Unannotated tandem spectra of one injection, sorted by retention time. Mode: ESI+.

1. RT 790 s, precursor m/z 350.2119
123.1171 (10), 143.0953 (10), 145.0506 (8), 159.0632 (4), 184.1334 (5), 188.1685 (4), 202.1077 (39), 216.1212 (15), 224.1329 (4), 230.1381 (5), 243.1485 (15), 245.1494 (3), 250.1581 (23), 266.1717 (5), 284.1859 (6), 285.1862 (5), 302.2011 (4), 304.1596 (4), 314.1963 (31), 332.1574 (4), 332.2061 (35), 350.2080 (100)

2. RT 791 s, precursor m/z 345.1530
102.0948 (14), 123.0422 (25), 123.1197 (45), 137.0565 (12), 143.0944 (32), 145.0492 (26), 145.1235 (14), 179.0687 (12), 184.1355 (13), 197.0813 (15), 202.1060 (100), 203.1152 (14), 216.1224 (28), 227.1414 (11), 245.1517 (23), 271.1147 (52), 281.1407 (17), 284.1885 (19), 284.6930 (15), 285.1855 (22), 299.1921 (18), 327.2267 (11)

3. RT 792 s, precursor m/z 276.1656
123.1162 (3), 202.1084 (12), 223.1326 (3), 235.1412 (100), 245.1456 (7), 258.1265 (4)

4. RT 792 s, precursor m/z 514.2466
379.1091 (8), 393.1606 (5), 407.1767 (6), 421.1520 (5), 422.1615 (31), 435.1680 (23), 436.1783 (3), 478.2250 (100), 496.2271 (12)

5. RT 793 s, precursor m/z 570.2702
184.9765 (5), 256.0210 (5), 269.0584 (6), 270.0338 (5), 312.0846 (15), 313.0924 (15), 317.0813 (4), 358.1162 (13), 367.1623 (5), 422.1572 (25), 435.1702 (18), 435.1895 (7), 449.1570 (4), 478.2276 (100), 481.1849 (8), 483.2187 (6), 483.2375 (16), 496.2377 (22), 524.2017 (5), 524.2247 (5), 524.2561 (9), 570.2717 (12)

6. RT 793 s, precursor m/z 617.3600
166.1626 (4), 216.1232 (7), 367.2619 (10), 581.3806 (100), 617.3595 (28)

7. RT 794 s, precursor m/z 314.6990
123.1174 (13), 129.0560 (6), 133.0652 (100), 143.0943 (12), 145.0504 (5), 147.0647 (6), 151.0742 (6), 165.0771 (8), 184.1342 (4), 190.1264 (5), 202.1093 (37), 216.1248 (8), 227.1392 (5), 243.1498 (5), 245.1521 (10), 246.1391 (4), 250.1586 (6), 267.0677 (4), 279.1252 (7), 284.1900 (7), 284.6901 (4), 297.1309 (19)

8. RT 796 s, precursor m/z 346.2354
81.0723 (13), 86.0614 (11), 123.1188 (58), 143.0944 (32), 145.0510 (22), 168.1406 (16), 184.1390 (11), 193.1376 (11), 202.1097 (100), 203.1115 (17), 227.1413 (12), 234.1821 (13), 243.1483 (12), 245.1511 (19), 284.1908 (31), 284.6909 (28), 285.1808 (16), 312.8732 (18), 328.2234 (13), 334.7318 (36), 335.2312 (26), 346.2383 (86)

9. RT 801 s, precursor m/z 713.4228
123.1173 (2), 159.0660 (1), 166.1611 (2), 202.1079 (1), 216.1247 (33), 242.1414 (1), 285.1850 (3), 298.2033 (26), 459.2748 (2), 499.3071 (27), 581.3878 (2), 713.4290 (100)

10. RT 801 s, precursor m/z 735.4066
166.1595 (6), 298.2026 (43), 581.3787 (88), 735.4045 (100)

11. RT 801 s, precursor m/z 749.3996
216.1225 (11), 298.2001 (10), 499.3002 (11), 713.4209 (100)

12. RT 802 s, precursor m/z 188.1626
86.0981 (100), 97.9734 (3), 98.9744 (8), 130.1371 (4), 132.1020 (22), 141.9622 (41), 141.9892 (6), 142.9634 (8), 146.9654 (8), 147.0005 (14), 160.0677 (9), 170.1258 (11), 170.1663 (9)

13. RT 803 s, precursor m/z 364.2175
81.0701 (10), 123.1155 (37), 143.0957 (35), 145.0495 (18), 184.1326 (14), 202.1068 (100), 215.1169 (16), 216.1179 (17), 227.1346 (12), 228.1299 (13), 243.1449 (12), 245.1503 (35), 246.1381 (14), 250.1552 (12), 284.1875 (22), 284.6851 (20), 302.1989 (25), 315.1704 (14), 345.2408 (10), 346.1458 (25), 346.1638 (20), 360.1681 (13)

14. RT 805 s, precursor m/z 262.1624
118.0879 (9), 120.0826 (12), 158.0021 (6), 184.1015 (6), 198.1018 (9), 198.1352 (17), 204.0091 (5), 217.1370 (18), 220.9938 (12), 226.1081 (7), 244.1313 (25), 245.1288 (100)

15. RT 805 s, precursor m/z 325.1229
123.1158 (5), 143.0963 (6), 145.0557 (4), 147.0572 (11), 178.0364 (4), 195.0624 (75), 202.1108 (11), 243.1471 (4), 245.1524 (4), 267.1145 (100), 307.1162 (50)

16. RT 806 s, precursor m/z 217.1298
69.0728 (9), 89.0603 (8), 111.0444 (16), 111.1169 (47), 129.0606 (5), 129.0693 (7), 129.1273 (18), 155.0697 (58), 172.1135 (21), 173.0819 (100), 199.0992 (16), 199.1674 (7)

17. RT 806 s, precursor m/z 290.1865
81.0762 (3), 128.1082 (3), 188.1277 (46), 188.1599 (13), 202.1035 (10), 227.1396 (8), 230.1705 (8), 230.1818 (11), 243.1524 (7), 245.1297 (100), 252.1855 (4), 254.1666 (13), 272.1696 (6)

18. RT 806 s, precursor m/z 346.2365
81.0699 (12), 86.0623 (14), 89.0609 (11), 123.1162 (54), 133.0914 (21), 145.0485 (12), 193.1401 (40), 202.1080 (85), 223.8168 (17), 227.1392 (13), 243.1392 (12), 245.1489 (43), 284.1815 (25), 285.1854 (65), 299.0402 (16), 300.0482 (85), 302.1937 (27), 303.2063 (16), 327.2242 (11), 334.7196 (11), 335.2370 (18), 346.2381 (100)

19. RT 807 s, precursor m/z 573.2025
283.0757 (78), 329.0819 (100), 527.1952 (15)

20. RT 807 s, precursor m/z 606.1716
173.1212 (12), 201.1147 (20), 201.1285 (7), 286.0440 (13), 298.0368 (11), 299.0507 (41), 300.0516 (15), 300.0674 (9), 301.0431 (12), 314.0343 (16), 315.0949 (9), 319.0510 (7), 332.0420 (11), 341.0499 (20), 344.0467 (41), 345.0573 (64), 345.0894 (10), 362.0547 (16), 362.0877 (8), 410.1140 (27), 451.1091 (67), 542.1595 (100)

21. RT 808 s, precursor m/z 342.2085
81.0718 (9), 123.1172 (44), 143.0948 (37), 145.0506 (21), 159.0663 (14), 184.1346 (16), 190.1268 (9), 202.1081 (100), 203.1117 (7), 215.1163 (11), 216.1237 (53), 227.1381 (13), 228.1258 (12), 243.1490 (12), 245.1503 (23), 250.1558 (25), 284.1871 (13), 285.1855 (7), 315.1695 (11), 322.1756 (13), 324.2193 (16), 342.2123 (10)

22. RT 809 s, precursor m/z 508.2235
245.1308 (3), 264.1043 (100), 283.0783 (10)

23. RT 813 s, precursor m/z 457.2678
89.0607 (49), 123.1163 (17), 133.0862 (71), 137.0637 (28), 159.0658 (21), 177.1116 (52), 193.1490 (19), 197.1276 (20), 202.1062 (31), 216.1202 (65), 231.1768 (19), 245.1318 (34), 284.1836 (19), 284.6845 (31), 285.1813 (17), 287.1485 (30), 365.0823 (48), 367.2448 (32), 430.2412 (100), 439.1974 (25), 439.2595 (18), 457.2703 (90)

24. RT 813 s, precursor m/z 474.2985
87.0460 (48), 89.0571 (39), 133.0845 (92), 177.1166 (51), 201.1127 (20), 202.1066 (67), 203.1064 (20), 216.1267 (20), 235.9679 (21), 239.1430 (27), 245.1550 (33), 258.1595 (45), 284.1798 (61), 285.1789 (18), 287.1329 (23), 322.1740 (19), 327.2148 (28), 406.2610 (21), 416.2390 (28), 426.2725 (29), 457.2596 (100), 457.2918 (30)

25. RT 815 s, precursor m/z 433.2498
123.1160 (2), 124.1205 (2), 159.0636 (1), 160.0632 (1), 161.0663 (1), 176.0917 (1), 178.0956 (1), 202.1126 (1), 216.1225 (15), 217.1274 (18), 218.1288 (20), 219.1338 (14), 242.1463 (1), 243.1426 (1), 245.1446 (1), 285.1780 (1), 299.2120 (1), 301.2096 (1), 415.2030 (1), 430.2412 (5), 433.2548 (100)

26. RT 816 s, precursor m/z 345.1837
123.1205 (40), 124.1163 (13), 133.0851 (25), 137.0583 (16), 143.0965 (14), 145.0493 (15), 155.0800 (13), 184.1605 (15), 197.0781 (45), 202.1081 (100), 203.1084 (16), 216.1201 (16), 243.1306 (19), 245.1535 (36), 261.1280 (15), 271.1153 (48), 284.6880 (14), 299.0522 (41), 299.1265 (19), 299.2853 (22), 324.2128 (24), 327.2253 (19)

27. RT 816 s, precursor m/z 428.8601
123.1182 (35), 145.0493 (10), 166.1579 (11), 184.1343 (42), 190.1290 (24), 202.1078 (100), 203.1109 (12), 216.1305 (39), 227.1409 (26), 250.1598 (20), 270.1717 (14), 284.1917 (22), 284.6967 (22), 301.0569 (30), 313.2189 (30), 341.0084 (16), 341.0165 (61), 383.0864 (17), 383.1153 (52), 383.1471 (17), 384.7367 (84), 411.1552 (17)

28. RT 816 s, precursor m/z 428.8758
89.0574 (12), 123.1178 (37), 143.0908 (21), 184.1355 (14), 202.1085 (100), 216.1293 (11), 228.1262 (21), 236.1202 (14), 284.1792 (14), 284.1911 (15), 284.6886 (36), 284.8561 (13), 285.1821 (29), 324.2217 (14), 337.0930 (28), 341.0200 (43), 341.0346 (22), 367.2674 (12), 383.0954 (18), 383.1193 (16), 385.2461 (12), 411.1552 (25)

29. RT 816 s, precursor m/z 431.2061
123.1167 (6), 124.1207 (4), 159.0657 (6), 160.0685 (3), 176.0921 (3), 216.1241 (100), 217.1275 (93), 243.1430 (4), 299.2055 (4)

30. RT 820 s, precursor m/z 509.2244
321.1316 (100), 375.1519 (18), 376.1886 (7), 509.2244 (22)

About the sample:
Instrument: TripleTOF 5600
Study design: Aspergillus sydowii was grown at optimal (1 M) and saturated (5.13 M) NaCl to study the metabolome under hypersaline stress. Culture supernatants were compared with their matching salt media controls without the fungus.
Method: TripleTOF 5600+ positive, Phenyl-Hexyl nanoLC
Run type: medium control
Material: culture medium
Treatment: 1 M NaCl (optimal)
Dataset: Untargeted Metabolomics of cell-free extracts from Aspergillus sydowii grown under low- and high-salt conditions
